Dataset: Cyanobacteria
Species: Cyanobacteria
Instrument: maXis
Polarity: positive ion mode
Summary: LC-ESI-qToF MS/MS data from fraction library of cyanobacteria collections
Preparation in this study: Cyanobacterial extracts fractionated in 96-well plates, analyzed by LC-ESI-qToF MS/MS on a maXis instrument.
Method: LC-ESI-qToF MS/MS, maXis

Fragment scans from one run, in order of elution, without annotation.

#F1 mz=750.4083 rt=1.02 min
693.3456 (7), 695.3493 (2), 709.3802 (100), 710.3826 (48), 711.3792 (50), 712.3802 (19), 713.3835 (3)

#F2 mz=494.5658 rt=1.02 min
90.9773 (3), 129.0556 (3), 163.1122 (4), 220.9356 (4), 226.9503 (10), 227.9563 (3), 270.3140 (3), 288.9242 (13), 289.9341 (3), 290.9252 (3), 357.1634 (3), 392.4320 (3), 437.2321 (3), 451.8217 (3), 463.2768 (4), 464.2934 (3), 492.5438 (5), 494.5650 (100)

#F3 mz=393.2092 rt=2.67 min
122.9879 (7), 149.0237 (18), 164.9781 (6), 167.0307 (6), 168.0419 (7), 209.9055 (8), 218.0774 (8), 220.8903 (7), 258.9474 (7), 268.9545 (7), 272.9315 (9), 275.7037 (7), 285.1789 (7), 308.1383 (7), 329.1804 (6), 335.0724 (7), 373.1048 (9), 393.2073 (100)

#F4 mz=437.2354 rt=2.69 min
181.0152 (6), 247.0893 (6), 250.0797 (8), 263.0760 (8), 267.9860 (8), 284.0843 (9), 326.7276 (8), 337.1924 (6), 362.3539 (7), 371.1928 (7), 385.1525 (6), 387.1471 (10), 420.1851 (6), 421.1784 (6), 432.3973 (7), 435.2203 (6), 435.2897 (11), 437.2350 (100)

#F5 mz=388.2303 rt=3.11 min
133.0656 (9), 149.0225 (18), 177.0882 (8), 189.0828 (8), 191.0676 (9), 205.0893 (8), 207.1007 (6), 305.1343 (7), 329.0667 (8), 331.1894 (6), 341.1362 (8), 345.1735 (8), 366.1678 (6), 371.1431 (6), 371.2144 (7), 372.1882 (6), 372.8090 (6), 388.2297 (100)

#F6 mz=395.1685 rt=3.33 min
105.0688 (7), 125.9946 (7), 151.1322 (6), 204.0787 (6), 219.1810 (8), 223.0876 (6), 242.0720 (6), 291.0977 (6), 305.1377 (6), 309.1208 (7), 315.1523 (6), 323.0721 (6), 349.1617 (7), 353.1203 (6), 367.1700 (7), 375.2279 (8), 393.2195 (11), 395.1682 (100)

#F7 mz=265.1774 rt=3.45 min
119.0948 (11), 133.0986 (11), 150.0673 (14), 161.0942 (16), 164.9704 (9), 177.0553 (11), 182.0529 (9), 203.1811 (20), 207.1026 (9), 214.1247 (10), 219.1367 (10), 229.0874 (11), 247.1249 (9), 247.1652 (19), 249.1444 (10), 263.1234 (13), 263.2032 (13), 265.1771 (100)

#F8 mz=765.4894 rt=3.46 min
139.1086 (9), 211.0662 (9), 265.1718 (9), 344.2272 (8), 347.1950 (9), 360.2240 (15), 365.1977 (9), 377.2463 (8), 421.2242 (8), 422.1864 (15), 423.1877 (8), 423.2115 (13), 510.0091 (8), 520.1222 (10), 545.2280 (8), 734.4648 (9), 763.4872 (8), 765.4890 (100)

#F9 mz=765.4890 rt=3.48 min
167.0733 (6), 189.0945 (6), 195.0319 (9), 238.1154 (5), 259.1301 (6), 266.8794 (6), 357.2237 (6), 357.2838 (6), 374.2282 (6), 375.2184 (6), 401.2319 (9), 427.0752 (5), 449.1690 (5), 493.2717 (6), 503.4638 (7), 558.8449 (6), 706.9871 (6), 765.4869 (100)

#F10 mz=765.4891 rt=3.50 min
171.0325 (5), 189.1676 (5), 191.0693 (5), 207.0635 (6), 245.1224 (5), 293.0638 (5), 311.0555 (6), 361.1125 (6), 365.1908 (8), 366.1373 (5), 369.1520 (5), 381.1867 (5), 397.1498 (6), 435.6773 (5), 474.3451 (6), 479.7078 (6), 668.1535 (5), 765.4897 (100)

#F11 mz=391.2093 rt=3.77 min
135.0412 (8), 135.0774 (11), 149.0226 (13), 151.0340 (8), 179.0675 (10), 189.0889 (7), 191.0681 (100), 192.0707 (10), 205.0829 (14), 231.0972 (8), 235.1266 (6), 245.1153 (35), 246.1165 (6), 247.1312 (20), 303.1198 (10), 355.1901 (9), 356.1940 (7), 391.2069 (14)

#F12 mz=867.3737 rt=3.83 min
211.1474 (3), 283.1192 (4), 407.1717 (3), 419.1947 (3), 431.2769 (5), 433.1015 (3), 437.1926 (12), 438.1955 (8), 453.1669 (100), 454.1702 (12), 455.1677 (20), 456.1670 (4), 457.1156 (4), 497.9686 (3), 523.2366 (4), 551.7028 (4), 565.1960 (4), 705.0785 (4)

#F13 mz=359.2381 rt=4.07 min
189.0254 (8), 189.0911 (10), 201.1242 (9), 203.0622 (11), 207.0694 (8), 238.1402 (8), 249.0518 (9), 257.1222 (9), 263.1376 (9), 279.0897 (8), 288.9189 (9), 293.0878 (9), 332.8686 (9), 341.2027 (14), 342.2292 (8), 357.1464 (9), 357.2031 (26), 359.2361 (100)

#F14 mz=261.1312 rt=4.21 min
104.9893 (7), 123.1004 (9), 172.1247 (8), 179.0977 (9), 181.1036 (7), 193.1270 (7), 196.0086 (8), 205.2517 (10), 218.9659 (8), 219.9506 (9), 229.8623 (7), 232.9231 (7), 242.1617 (8), 245.1036 (8), 258.2830 (7), 259.1140 (8), 259.1487 (8), 261.1299 (100)

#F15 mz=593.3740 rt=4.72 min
137.0320 (6), 149.0937 (10), 221.0768 (7), 235.1310 (17), 236.1401 (6), 239.0932 (6), 291.1929 (6), 307.1566 (16), 308.1699 (8), 309.2031 (100), 310.2038 (23), 313.1651 (7), 325.1638 (18), 327.2172 (7), 471.7422 (7), 571.9679 (6), 575.3428 (7), 590.3480 (6)

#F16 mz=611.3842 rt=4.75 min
193.0523 (13), 199.0659 (18), 211.0636 (66), 229.0751 (58), 239.0939 (55), 243.0916 (11), 251.0939 (11), 257.1071 (25), 275.1154 (11), 307.1571 (100), 308.1622 (29), 313.1789 (11), 325.1672 (89), 343.1756 (25), 381.1980 (10), 383.1769 (10), 479.2661 (12), 609.3454 (15)

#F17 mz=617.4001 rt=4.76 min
147.0303 (7), 165.1289 (7), 173.0521 (7), 215.1102 (7), 217.0800 (15), 245.1176 (8), 247.1580 (7), 257.1125 (10), 308.1521 (7), 309.1346 (7), 311.0981 (9), 313.1766 (11), 314.1694 (8), 331.1855 (100), 331.3376 (7), 332.1887 (31), 349.1743 (8), 454.0452 (8)

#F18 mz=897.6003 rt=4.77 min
211.0627 (78), 212.0655 (14), 229.0757 (27), 239.0970 (32), 247.0819 (19), 257.1031 (30), 258.1082 (13), 307.1575 (100), 308.1625 (27), 325.1686 (70), 331.1900 (15), 343.1763 (32), 383.1763 (16), 479.2656 (20), 507.2921 (12), 611.3798 (75), 612.3810 (27), 617.3879 (13)

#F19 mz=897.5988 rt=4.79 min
211.0640 (79), 229.0731 (18), 239.0939 (24), 247.0850 (10), 307.1574 (100), 308.1573 (22), 309.1702 (9), 325.1683 (55), 326.1692 (27), 331.1884 (15), 343.1790 (12), 344.1800 (14), 383.1707 (16), 479.2640 (26), 507.3001 (14), 611.3824 (94), 612.3840 (46), 613.3857 (15)

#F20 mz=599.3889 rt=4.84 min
149.0934 (8), 166.0984 (5), 187.0712 (4), 207.0997 (11), 210.1306 (4), 235.1269 (4), 289.1504 (4), 291.1924 (18), 292.1964 (10), 309.2029 (100), 310.2062 (83), 311.2077 (26), 312.2005 (8), 313.1721 (46), 314.1793 (9), 315.1916 (4), 331.1900 (5), 333.2050 (11)

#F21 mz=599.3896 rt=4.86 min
149.0929 (10), 150.0960 (6), 166.0984 (3), 207.0993 (14), 208.1033 (6), 211.0640 (3), 291.1916 (19), 292.2001 (5), 293.1987 (3), 309.2022 (100), 310.2061 (79), 311.2082 (20), 312.2136 (5), 313.1757 (27), 314.1782 (8), 315.1897 (3), 316.1962 (3), 333.2035 (9)

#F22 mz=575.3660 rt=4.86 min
207.0981 (2), 289.1545 (9), 291.1919 (100), 292.1941 (18), 293.2011 (4), 309.2018 (16), 310.2054 (3)

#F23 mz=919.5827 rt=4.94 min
211.0629 (38), 229.0755 (63), 257.1059 (20), 291.1209 (20), 307.1580 (50), 309.1403 (23), 325.1666 (26), 327.1197 (19), 331.1563 (100), 332.1610 (26), 349.1729 (28), 350.1689 (23), 405.1531 (21), 501.2497 (19), 503.2690 (28), 611.3755 (18), 633.3630 (33), 789.9600 (18)

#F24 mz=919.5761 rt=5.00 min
211.0703 (57), 217.0822 (37), 223.0624 (50), 229.0768 (82), 235.0939 (38), 251.0963 (72), 269.1082 (39), 307.1564 (57), 325.1701 (100), 326.1692 (37), 331.1608 (52), 347.1450 (46), 349.1704 (72), 501.2452 (58), 599.3522 (39), 633.3664 (88), 634.3654 (43), 789.9905 (66)

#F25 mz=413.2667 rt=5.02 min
187.0793 (9), 211.0628 (19), 212.0640 (13), 223.0668 (9), 229.0762 (42), 247.1363 (12), 248.1479 (9), 265.0132 (9), 307.1570 (19), 308.3026 (10), 323.2312 (8), 325.1699 (10), 326.1749 (10), 333.2101 (10), 335.9839 (11), 352.2913 (11), 386.3253 (10), 413.2679 (100)

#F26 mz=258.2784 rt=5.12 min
117.0943 (7), 123.0816 (6), 133.0610 (7), 134.0938 (7), 179.9644 (6), 184.1212 (8), 185.1288 (6), 189.1648 (15), 191.1436 (8), 214.9207 (7), 225.1793 (6), 228.1276 (6), 229.1581 (6), 239.1485 (6), 240.1806 (6), 256.2641 (6), 256.2993 (6), 258.2783 (100)

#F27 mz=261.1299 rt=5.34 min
101.9506 (5), 104.0817 (5), 136.1203 (6), 163.1681 (7), 163.9827 (5), 165.0216 (5), 176.0087 (7), 198.1965 (5), 199.9487 (5), 218.0451 (7), 223.0579 (5), 227.1097 (7), 230.9287 (5), 258.2740 (7), 259.0687 (5), 259.1076 (9), 259.2829 (34), 261.1311 (100)

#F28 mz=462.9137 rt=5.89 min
132.9754 (28), 134.9714 (12), 183.9979 (23), 185.9940 (11), 219.9786 (7), 221.9736 (8), 255.9507 (31), 256.9584 (10), 257.9477 (43), 258.9488 (11), 259.9461 (8), 274.9773 (9), 323.9744 (6), 424.9380 (13), 426.9400 (7), 459.9193 (6), 460.9150 (79), 462.9128 (100)

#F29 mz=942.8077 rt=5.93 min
183.9942 (9), 350.9868 (9), 376.9631 (8), 386.9579 (7), 408.9441 (25), 410.9461 (11), 411.9498 (8), 412.9393 (9), 446.9209 (23), 448.9144 (16), 450.9182 (8), 480.9020 (37), 481.9027 (12), 482.8969 (100), 483.8994 (28), 484.8927 (56), 485.8951 (13), 486.8882 (29)

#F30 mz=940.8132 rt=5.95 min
226.9478 (7), 255.9565 (7), 315.0108 (9), 317.0098 (8), 350.9884 (17), 352.9875 (8), 408.9449 (16), 410.9410 (27), 444.9252 (17), 446.9203 (24), 448.9180 (16), 480.9001 (61), 481.9034 (10), 482.8983 (100), 483.9026 (23), 484.8936 (67), 485.8956 (8), 486.8939 (16)

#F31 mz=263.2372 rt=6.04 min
64.9178 (7), 112.8899 (7), 117.0662 (7), 121.1013 (7), 133.1027 (7), 137.0110 (7), 147.1220 (8), 149.0985 (8), 165.1584 (7), 167.8278 (8), 179.1775 (11), 223.1124 (7), 226.9206 (7), 245.2264 (10), 246.2303 (23), 261.1287 (100), 261.1758 (10), 263.2336 (21)

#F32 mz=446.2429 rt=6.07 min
161.0926 (4), 200.0753 (2), 272.9775 (2), 313.1508 (2), 341.2023 (2), 343.2250 (2), 356.8362 (2), 382.3414 (2), 394.6784 (3), 398.2420 (3), 398.9562 (3), 401.1634 (2), 403.1828 (3), 409.4193 (4), 421.1973 (5), 429.2143 (2), 444.1969 (3), 446.2420 (100)

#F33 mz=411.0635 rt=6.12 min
115.9943 (9), 117.0678 (12), 140.0536 (13), 153.0439 (12), 181.0406 (8), 187.0767 (9), 252.9944 (39), 253.9941 (11), 254.9915 (68), 255.9912 (9), 256.9906 (37), 283.0976 (18), 301.1397 (13), 321.2292 (9), 335.1212 (10), 337.2402 (9), 409.0670 (100), 411.0611 (65)

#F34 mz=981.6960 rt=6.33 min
211.0637 (78), 225.0788 (14), 229.0764 (32), 335.1867 (100), 336.1922 (32), 353.1999 (47), 354.2017 (10), 357.1934 (13), 359.2150 (44), 371.2104 (33), 383.1710 (30), 507.2963 (34), 649.4308 (13), 667.4431 (76), 668.4507 (52), 669.4425 (12), 671.4425 (13), 673.4678 (17)

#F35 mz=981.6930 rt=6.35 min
195.0674 (16), 211.0643 (86), 212.0620 (36), 217.0832 (17), 229.0729 (43), 243.0898 (12), 335.1867 (100), 353.1986 (33), 359.2145 (42), 371.2114 (26), 372.2070 (14), 383.1716 (47), 507.2999 (28), 631.4210 (12), 667.4446 (92), 668.4406 (50), 672.4423 (12), 673.4606 (18)

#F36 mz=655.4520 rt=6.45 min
188.0880 (5), 196.1119 (6), 207.0977 (63), 208.1021 (21), 208.9782 (5), 213.1243 (5), 231.1134 (5), 337.2343 (100), 338.2397 (62), 339.2377 (13), 340.2401 (5), 341.2050 (50), 342.2092 (10), 343.2202 (8), 357.2502 (6), 359.2121 (6), 449.1861 (6), 493.3231 (6)

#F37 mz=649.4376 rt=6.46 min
123.9056 (3), 207.0988 (66), 208.1053 (6), 211.0620 (4), 245.0788 (3), 259.7136 (4), 319.2265 (4), 335.1903 (29), 336.1882 (4), 337.2345 (100), 337.3008 (3), 338.2372 (31), 339.2394 (10), 351.1624 (4), 353.2067 (10), 354.2014 (4), 631.4219 (7), 632.4202 (3)

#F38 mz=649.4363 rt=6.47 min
179.1085 (6), 207.0975 (57), 208.1006 (11), 213.0604 (6), 306.1783 (6), 335.1865 (21), 337.2331 (100), 338.2400 (13), 352.1563 (6), 353.1958 (18), 399.0600 (7), 415.2635 (6), 495.1523 (6), 507.2991 (8), 509.3312 (6), 545.2797 (6), 631.4248 (6), 632.4673 (6)

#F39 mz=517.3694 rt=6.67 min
173.0714 (9), 214.9208 (10), 240.1284 (8), 242.0381 (8), 376.0210 (7), 403.8653 (8), 434.1253 (8), 437.1868 (8), 453.1473 (7), 456.2964 (8), 475.2244 (9), 483.3023 (7), 485.9398 (8), 486.3062 (8), 501.1404 (8), 507.4825 (7), 514.9659 (7), 517.3707 (100)

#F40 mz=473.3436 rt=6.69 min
158.9631 (7), 166.0873 (7), 172.1173 (6), 188.1565 (7), 221.1867 (6), 311.1860 (7), 336.9191 (6), 353.1311 (11), 366.9191 (7), 379.0804 (7), 386.1931 (7), 387.9198 (6), 425.8554 (6), 441.2625 (9), 442.6851 (8), 457.2710 (6), 470.2840 (6), 473.3437 (100)

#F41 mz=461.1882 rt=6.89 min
128.9563 (10), 133.9948 (8), 242.9338 (8), 243.1262 (7), 256.9053 (6), 257.9495 (6), 287.1353 (8), 325.1685 (10), 333.2246 (8), 335.1857 (9), 339.1435 (8), 356.1176 (100), 356.8780 (7), 357.1219 (31), 358.1131 (17), 418.2988 (8), 428.2115 (8), 461.1847 (13)

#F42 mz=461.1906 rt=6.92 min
176.0636 (6), 213.1212 (6), 226.9537 (6), 339.1313 (17), 340.1393 (5), 351.1669 (4), 356.1158 (100), 357.1193 (21), 358.1165 (12), 359.1147 (4), 413.1852 (4), 423.2626 (5), 428.2069 (13)

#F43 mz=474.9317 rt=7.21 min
132.9725 (10), 149.0307 (11), 166.0185 (8), 182.0148 (8), 183.9980 (29), 185.9939 (12), 201.9946 (10), 203.9913 (22), 221.9674 (11), 255.9512 (100), 256.9518 (13), 257.9489 (79), 259.9428 (11), 286.9915 (26), 288.0026 (9), 288.9936 (11), 472.9359 (27), 474.9321 (53)

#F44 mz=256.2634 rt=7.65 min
96.0796 (6), 159.1363 (6), 168.1869 (6), 189.1625 (9), 195.9088 (6), 207.1728 (5), 212.1293 (4), 214.9153 (4), 215.1692 (7), 239.1429 (6), 245.0886 (6), 256.2627 (100)

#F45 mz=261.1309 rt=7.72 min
128.9492 (5), 132.9897 (8), 143.1872 (5), 187.0601 (4), 191.1682 (5), 191.7961 (8), 201.0871 (4), 204.8981 (6), 210.9042 (5), 219.9771 (6), 220.9552 (5), 259.0770 (14), 259.1082 (8), 259.1540 (5), 259.2799 (15), 261.1300 (100)

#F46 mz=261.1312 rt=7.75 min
90.9753 (8), 133.9853 (6), 175.0429 (6), 180.9534 (7), 185.1512 (6), 189.1262 (6), 191.1047 (6), 205.9734 (6), 217.0262 (6), 222.0125 (8), 223.0902 (8), 247.1233 (7), 257.0929 (6), 258.2717 (15), 259.0854 (7), 259.1120 (10), 259.2810 (17), 261.1314 (100)

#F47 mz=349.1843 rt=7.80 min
188.1043 (9), 201.0761 (9), 226.9448 (8), 252.9109 (8), 266.9283 (8), 274.3045 (7), 285.1252 (10), 286.3128 (10), 293.1694 (11), 306.7809 (7), 313.3108 (7), 317.9521 (8), 326.1416 (7), 329.1606 (8), 344.2238 (7), 347.2026 (7), 347.2505 (7), 349.1829 (100)

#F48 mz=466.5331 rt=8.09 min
242.2789 (7), 263.9158 (6), 303.9532 (6), 327.9323 (7), 332.9553 (6), 335.9508 (5), 356.9151 (6), 362.9375 (7), 373.2161 (7), 387.8874 (8), 389.8340 (5), 399.3220 (5), 433.7391 (7), 463.2303 (6), 463.7682 (15), 464.3051 (16), 464.7843 (5), 466.5332 (100)

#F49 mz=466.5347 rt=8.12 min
133.0956 (7), 146.0933 (7), 158.9629 (7), 165.1190 (6), 226.9480 (6), 244.2851 (7), 262.9246 (7), 279.0519 (7), 297.0802 (6), 329.1139 (7), 381.1559 (7), 389.1473 (6), 431.2874 (8), 435.7565 (7), 463.3000 (15), 463.4452 (6), 464.4398 (7), 466.5343 (100)

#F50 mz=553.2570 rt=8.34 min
157.0465 (4), 285.0984 (3), 288.9254 (3), 298.3206 (4), 304.1895 (4), 313.1758 (4), 334.9561 (4), 353.0554 (4), 419.1795 (5), 441.2911 (3), 451.2765 (4), 520.2634 (4), 521.5308 (4), 539.4905 (3), 550.4039 (3), 551.3518 (14), 551.5391 (3), 553.2550 (100)

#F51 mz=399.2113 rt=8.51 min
130.9849 (5), 181.8762 (5), 226.9513 (4), 266.8280 (4), 275.0703 (4), 300.1389 (4), 303.1184 (5), 317.1973 (4), 321.1939 (5), 327.1999 (3), 329.2371 (4), 333.1815 (5), 379.4138 (4), 396.3459 (5), 397.0277 (4), 397.2329 (8), 397.3053 (4), 399.2102 (100)

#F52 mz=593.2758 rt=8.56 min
191.0940 (4), 223.1441 (4), 245.1410 (6), 297.0910 (5), 383.9466 (5), 446.2230 (4), 460.2301 (6), 467.3260 (5), 474.2266 (5), 491.2448 (4), 505.2231 (6), 505.2696 (4), 521.2197 (5), 533.2521 (7), 533.3295 (5), 534.2511 (10), 561.2423 (5), 593.2756 (100)

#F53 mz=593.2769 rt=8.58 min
188.1015 (3), 408.8438 (3), 447.2125 (4), 458.2153 (3), 460.2293 (3), 462.2330 (5), 479.8297 (3), 505.2188 (4), 506.2109 (4), 525.3068 (3), 533.2540 (16), 534.2523 (5), 547.2721 (4), 559.9700 (3), 562.3650 (5), 564.9543 (3), 590.4204 (3), 593.2734 (100)

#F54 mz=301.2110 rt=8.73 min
123.0631 (7), 170.9051 (6), 178.1723 (7), 184.8621 (8), 199.1140 (6), 204.8473 (7), 239.2380 (6), 240.2400 (6), 254.0170 (6), 257.2464 (19), 258.2479 (20), 259.2473 (5), 295.1905 (8), 299.1671 (6), 301.2118 (100)

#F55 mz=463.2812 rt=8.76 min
178.0050 (69), 226.9272 (93), 226.9542 (71), 265.1109 (74), 271.1397 (72), 301.1463 (60), 311.2104 (100), 313.7752 (78), 332.1467 (76), 355.2296 (95), 379.8750 (71), 380.9425 (60), 397.2416 (79), 398.2617 (78), 404.8382 (88), 459.9602 (64), 461.0176 (69), 461.2758 (76)

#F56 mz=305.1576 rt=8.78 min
80.9829 (5), 183.9378 (4), 190.1353 (4), 200.8731 (5), 206.9692 (5), 215.9053 (4), 217.9043 (4), 236.9868 (4), 238.8995 (4), 259.0118 (4), 268.2144 (5), 303.1104 (10), 303.1407 (5), 303.1708 (5), 305.1566 (100)

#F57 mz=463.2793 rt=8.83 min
158.9755 (100), 200.9465 (59), 229.1059 (83), 230.1071 (69), 242.2853 (69), 335.2951 (93), 338.0522 (66), 384.2122 (80), 398.2416 (76), 428.2240 (85)

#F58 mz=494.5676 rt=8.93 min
158.9641 (5), 220.9348 (5), 221.1390 (4), 226.9498 (11), 231.1951 (5), 244.1295 (5), 257.2722 (5), 289.9242 (5), 333.7988 (4), 356.9069 (5), 364.0648 (6), 371.2717 (5), 417.3101 (5), 430.9049 (5), 433.2506 (5), 456.3558 (4), 463.2763 (8), 494.5613 (100)

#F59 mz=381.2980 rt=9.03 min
109.1013 (16), 119.0625 (7), 127.1120 (7), 137.0975 (10), 158.9003 (10), 172.1120 (9), 226.9422 (8), 229.2085 (9), 243.9650 (8), 245.1228 (11), 294.9344 (9), 339.8662 (9), 351.7983 (7), 362.8436 (8), 373.2632 (7), 378.3289 (8), 379.2038 (8), 381.2975 (100)

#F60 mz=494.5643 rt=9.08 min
156.0977 (7), 226.9521 (9), 232.1252 (8), 243.2845 (7), 270.1638 (7), 288.9247 (13), 307.1089 (7), 314.8653 (8), 352.1041 (8), 362.9328 (10), 395.2327 (7), 413.2504 (7), 423.3419 (7), 461.2840 (6), 471.7858 (7), 492.5461 (21), 492.6005 (7), 494.5659 (100)
